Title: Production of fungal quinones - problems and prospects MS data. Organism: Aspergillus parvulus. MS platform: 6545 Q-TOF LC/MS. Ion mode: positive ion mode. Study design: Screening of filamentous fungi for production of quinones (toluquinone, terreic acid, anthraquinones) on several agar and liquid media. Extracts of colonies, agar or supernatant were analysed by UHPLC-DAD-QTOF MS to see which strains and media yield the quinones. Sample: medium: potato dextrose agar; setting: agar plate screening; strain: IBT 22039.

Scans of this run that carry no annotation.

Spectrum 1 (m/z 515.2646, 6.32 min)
{"msms": [[110.1040, 331], [366.2489, 125], [397.2237, 108], [487.2686, 999], [487.3138, 88], [487.3672, 46], [487.6991, 84], [512.4177, 235], [515.2585, 837]]}

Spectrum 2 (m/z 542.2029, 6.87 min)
{"msms": [[86.0929, 31], [104.1064, 706], [146.9820, 284], [167.0571, 148], [219.1012, 30], [306.0976, 180], [307.0987, 37], [324.1081, 566], [483.2488, 999]]}

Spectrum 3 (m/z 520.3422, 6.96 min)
{"msms": [[104.1068, 120], [184.0730, 132], [367.0783, 7], [502.3284, 38], [520.3399, 999]]}

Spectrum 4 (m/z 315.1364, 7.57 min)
{"msms": [[233.9131, 48], [237.0582, 51], [274.0403, 158], [279.1964, 162], [315.1346, 999]]}

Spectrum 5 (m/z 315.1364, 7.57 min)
{"msms": [[86.0955, 999], [86.1272, 51]]}

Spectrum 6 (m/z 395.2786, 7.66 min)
{"msms": [[43.0538, 438], [59.0480, 999], [136.0377, 233]]}

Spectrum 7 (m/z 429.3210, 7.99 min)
{"msms": [[45.0320, 999], [57.0686, 326], [224.9234, 34], [268.1617, 99], [429.3193, 624]]}

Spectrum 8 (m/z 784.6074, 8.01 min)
{"msms": [[184.0732, 230], [185.9108, 8], [207.9971, 23], [419.3093, 16], [446.3635, 25], [555.2247, 12], [599.5048, 20], [689.3260, 9], [697.5347, 125], [698.5899, 7], [710.5756, 33], [711.5709, 14], [782.1541, 10], [782.5583, 17], [784.6041, 999]]}

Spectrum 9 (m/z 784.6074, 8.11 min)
{"msms": [[57.0332, 37], [184.0731, 395], [207.9958, 38], [263.2350, 37], [344.2675, 33], [345.2799, 32], [415.2755, 36], [417.2963, 65], [697.5363, 999], [710.5643, 100], [711.5721, 66], [724.5692, 33], [784.6008, 63]]}

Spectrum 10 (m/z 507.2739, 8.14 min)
{"msms": [[59.0478, 474], [111.0425, 194], [120.0802, 288], [137.0190, 332], [243.1199, 129], [507.2684, 999]]}

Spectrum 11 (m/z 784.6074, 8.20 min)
{"msms": [[113.0583, 51], [127.0558, 36], [184.0732, 285], [185.0758, 38], [186.0767, 43], [415.2817, 43], [417.2962, 39], [427.3081, 41], [697.5368, 999], [710.5641, 144], [725.5333, 44], [784.6062, 200]]}

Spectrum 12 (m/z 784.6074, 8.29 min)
{"msms": [[86.0955, 64], [100.1118, 46], [184.0720, 583], [207.9971, 73], [408.3429, 50], [415.2823, 55], [417.2957, 62], [624.5118, 40], [697.5377, 999], [698.5400, 30], [700.8083, 42], [710.5673, 147], [784.6031, 80]]}

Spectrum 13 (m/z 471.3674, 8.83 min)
{"msms": [[45.0317, 45], [57.0311, 58], [85.1007, 115], [91.0520, 122], [117.0880, 49], [187.0009, 14], [371.2376, 56], [413.7092, 19], [471.3654, 999]]}

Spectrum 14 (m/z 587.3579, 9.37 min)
{"msms": [[257.0780, 573], [257.2445, 34], [352.2495, 20], [587.3552, 999]]}

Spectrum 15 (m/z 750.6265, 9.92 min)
{"msms": [[57.0314, 14], [117.1590, 5], [131.0652, 14], [727.7791, 7], [750.6248, 999]]}

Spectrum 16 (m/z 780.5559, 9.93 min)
{"msms": [[71.0723, 7], [184.0725, 154], [775.2510, 5], [780.5543, 999]]}

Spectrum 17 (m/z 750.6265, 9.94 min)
{"msms": [[104.1068, 17], [463.1900, 7], [469.7788, 16], [539.5373, 7], [565.9175, 7], [574.3874, 10], [721.5082, 12], [745.2136, 20], [745.8094, 7], [746.2252, 8], [749.0976, 8], [750.6241, 999]]}

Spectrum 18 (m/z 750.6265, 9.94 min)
{"msms": [[58.0641, 8], [99.0807, 6], [102.0898, 16], [116.0693, 7], [221.1319, 11], [393.1013, 9], [747.5377, 7], [750.6245, 999]]}

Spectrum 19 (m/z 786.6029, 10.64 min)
{"msms": [[184.0724, 141], [185.0777, 8], [313.2735, 12], [337.2736, 10], [786.6010, 999]]}

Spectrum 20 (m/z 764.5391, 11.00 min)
{"msms": [[60.0433, 356], [101.0700, 179], [102.0901, 999], [764.5371, 315]]}

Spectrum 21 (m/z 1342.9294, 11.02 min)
{"msms": [[663.4540, 625], [664.4575, 54], [680.4803, 448], [681.4836, 25], [1325.9025, 195], [1326.9038, 37], [1342.9281, 999]]}

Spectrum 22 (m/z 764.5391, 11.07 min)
{"msms": [[60.0433, 491], [101.0695, 123], [102.0900, 999], [764.5367, 364]]}

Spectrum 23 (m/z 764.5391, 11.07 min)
{"msms": [[60.0432, 804], [101.0694, 179], [102.0899, 999]]}

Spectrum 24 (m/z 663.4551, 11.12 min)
{"msms": [[57.0691, 134], [284.2667, 38], [307.1086, 33], [383.1413, 215], [439.2017, 551], [440.2113, 31], [495.2655, 999], [496.2677, 124], [551.3260, 170]]}

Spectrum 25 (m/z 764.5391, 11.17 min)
{"msms": [[60.0431, 796], [101.0691, 204], [102.0900, 999]]}
